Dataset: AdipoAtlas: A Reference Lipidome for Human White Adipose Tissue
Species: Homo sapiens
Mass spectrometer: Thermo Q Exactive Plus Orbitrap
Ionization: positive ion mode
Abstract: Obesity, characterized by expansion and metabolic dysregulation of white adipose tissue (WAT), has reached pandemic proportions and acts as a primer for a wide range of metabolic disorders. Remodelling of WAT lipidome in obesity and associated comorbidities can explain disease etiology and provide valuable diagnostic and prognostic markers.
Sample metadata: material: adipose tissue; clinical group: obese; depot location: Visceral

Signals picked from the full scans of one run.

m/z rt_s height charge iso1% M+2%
324.207 311 2.9e5 - - -
430.265 312 6.1e5 - - -
364.197 312 2.5e5 1 22 -
175.975 312 2.5e5 - - -
421.751 312 1.9e5 - - -
232.120 314 3.7e5 - - -
175.001 314 2.1e5 - - -
656.458 314 1.8e5 1 28 -
554.328 315 1.8e5 - - -
217.050 315 1.8e6 - - -
158.978 315 7.8e5 - - -
218.010 315 3.9e5 - - -
162.005 315 3.8e5 - - -
191.980 316 2.6e5 - - -
193.002 316 2.3e5 - - -
741.479 316 1.2e6 - - -
316.962 316 2.3e5 - - -
156.981 316 2.2e5 - - -
719.466 317 1.4e6 - - -
733.482 317 5.4e5 2 75 -
755.495 317 4.7e5 2 86 -
504.702 317 4.0e5 3 53 -
747.534 317 3.7e5 - - -
240.066 317 2.3e5 - - -
770.012 317 2.2e5 - - -
333.974 317 1.8e5 - - -
274.937 318 2.0e5 - - -
313.285 318 1.8e5 - - -
504.367 318 4.8e5 1 21 -
423.275 319 2.1e6 2 43 -
748.036 319 2.7e5 - - -
303.105 319 2.6e5 - - -
742.984 319 1.8e5 - - -
321.290 319 4.8e5 1 23 -
298.150 320 3.2e5 - - -
201.002 320 2.2e5 - - -
153.114 320 2.7e5 - - -
151.098 321 3.6e5 - - -
163.098 321 2.2e5 - - -
199.006 321 2.6e5 - - -
198.997 322 1.9e5 - - -
430.767 322 2.5e5 - - -
214.085 323 5.5e5 - - -
559.319 323 2.0e5 - - -
198.997 323 1.9e5 - - -
465.286 324 2.3e6 2 49 -
628.427 324 4.0e5 1 32 -
499.286 324 3.8e5 1 30 -
495.024 324 2.6e5 - - -
495.358 325 2.6e5 - - -
153.114 326 8.6e5 - - -
151.098 326 7.8e5 - - -
165.114 326 4.7e5 - - -
427.390 327 7.2e5 1 25 -
581.301 327 1.7e5 - - -
200.201 327 1.7e5 - - -
198.997 328 2.0e5 - - -
425.374 328 2.4e5 - - -
176.023 329 2.3e6 - - -
421.259 329 3.9e5 - - -
198.989 329 3.0e5 - - -
198.997 331 2.1e5 - - -
151.098 331 3.1e5 - - -
443.765 331 1.9e5 - - -
466.330 332 1.8e6 1 26 -
178.134 332 2.1e6 1 12 5
214.085 332 4.4e5 - - -
252.046 332 1.9e5 - - -
500.666 332 1.8e5 - - -
247.144 333 1.4e6 1 16 -
452.278 333 7.1e5 - - -
464.314 333 1.6e6 1 25 -
239.106 333 5.2e5 - - -
756.498 333 2.0e5 - - -
669.437 333 1.9e5 2 78 -
201.002 333 1.8e5 - - -
194.118 333 1.8e5 - - -
176.023 334 2.2e6 - - -
215.089 334 5.8e5 - - -
399.358 335 1.1e6 1 29 -
160.023 335 1.9e5 - - -
661.528 336 2.6e5 - - -
214.084 337 4.6e5 - - -
214.096 337 4.1e5 - - -
519.043 337 6.6e5 3 77 -
153.114 337 3.0e5 - - -
452.314 337 1.8e5 - - -
303.105 338 6.3e5 - - -
769.546 338 2.9e5 2 97 -
298.150 338 1.0e6 1 12 -
460.280 339 2.7e5 - - -
519.712 339 2.7e5 - - -
742.483 340 4.4e5 - - -
500.331 340 1.8e5 - - -
566.428 342 2.1e5 1 34 -
198.997 342 2.1e5 - - -
421.260 343 4.0e5 - - -
744.459 343 1.8e5 - - -
158.118 343 2.1e5 - - -
196.052 344 3.8e5 - - -
